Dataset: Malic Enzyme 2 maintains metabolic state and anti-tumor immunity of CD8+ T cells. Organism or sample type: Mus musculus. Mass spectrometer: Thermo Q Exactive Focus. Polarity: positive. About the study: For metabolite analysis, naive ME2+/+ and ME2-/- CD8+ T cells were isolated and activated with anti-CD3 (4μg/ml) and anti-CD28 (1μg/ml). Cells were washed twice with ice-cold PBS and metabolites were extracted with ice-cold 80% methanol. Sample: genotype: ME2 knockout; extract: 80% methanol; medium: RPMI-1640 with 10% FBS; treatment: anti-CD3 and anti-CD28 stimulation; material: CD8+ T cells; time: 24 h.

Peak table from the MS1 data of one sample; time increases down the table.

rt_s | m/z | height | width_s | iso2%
1503 | 90.055 | 1.9e5 | 8 | -
1503 | 100.063 | 1.9e5 | 6 | -
1503 | 72.044 | 1.8e5 | 334 | -
1503 | 463.146 | 1.7e5 | 270 | -
1503 | 87.055 | 1.6e5 | 16 | -
1503 | 269.976 | 1.3e5 | 6 | -
1503 | 158.154 | 1.3e5 | 201 | -
1503 | 141.091 | 1.3e5 | 263 | -
1503 | 143.107 | 1.2e5 | 225 | -
1503 | 159.981 | 1.1e5 | 6 | -
1503 | 107.049 | 1.1e5 | 227 | -
1504 | 274.932 | 1.1e6 | 12 | -
1504 | 196.954 | 7.2e5 | 14 | -
1504 | 174.972 | 6.0e5 | 15 | -
1504 | 87.044 | 3.4e5 | 544 | -
1504 | 123.055 | 3.3e5 | 284 | -
1504 | 199.009 | 3.1e5 | 27 | -
1504 | 78.985 | 2.8e5 | 8 | -
1504 | 352.909 | 2.5e5 | 13 | -
1504 | 195.977 | 2.5e5 | 7 | -
1504 | 178.950 | 2.4e5 | 8 | -
1504 | 342.975 | 2.3e5 | 25 | -
1504 | 84.044 | 1.9e5 | 257 | -
1504 | 138.058 | 1.4e5 | 7 | -
1504 | 136.076 | 1.4e5 | 118 | -
1504 | 273.925 | 1.4e5 | 5 | -
1504 | 474.893 | 1.3e5 | 8 | -
1504 | 192.014 | 1.3e5 | 6 | -
1504 | 278.946 | 1.2e5 | 4 | -
1504 | 112.087 | 1.2e5 | 6 | -
1504 | 171.138 | 1.2e5 | 241 | -
1504 | 234.134 | 1.1e5 | 129 | -
1505 | 145.097 | 1.9e5 | 478 | -
1505 | 275.931 | 1.5e5 | 12 | -
1505 | 276.928 | 1.2e5 | 9 | -
1506 | 189.058 | 3.4e5 | 15 | -
1506 | 165.021 | 2.5e5 | 13 | -
1506 | 191.073 | 2.3e5 | 16 | -
1506 | 167.037 | 1.2e5 | 7 | -
1506 | 185.117 | 1.1e5 | 66 | -
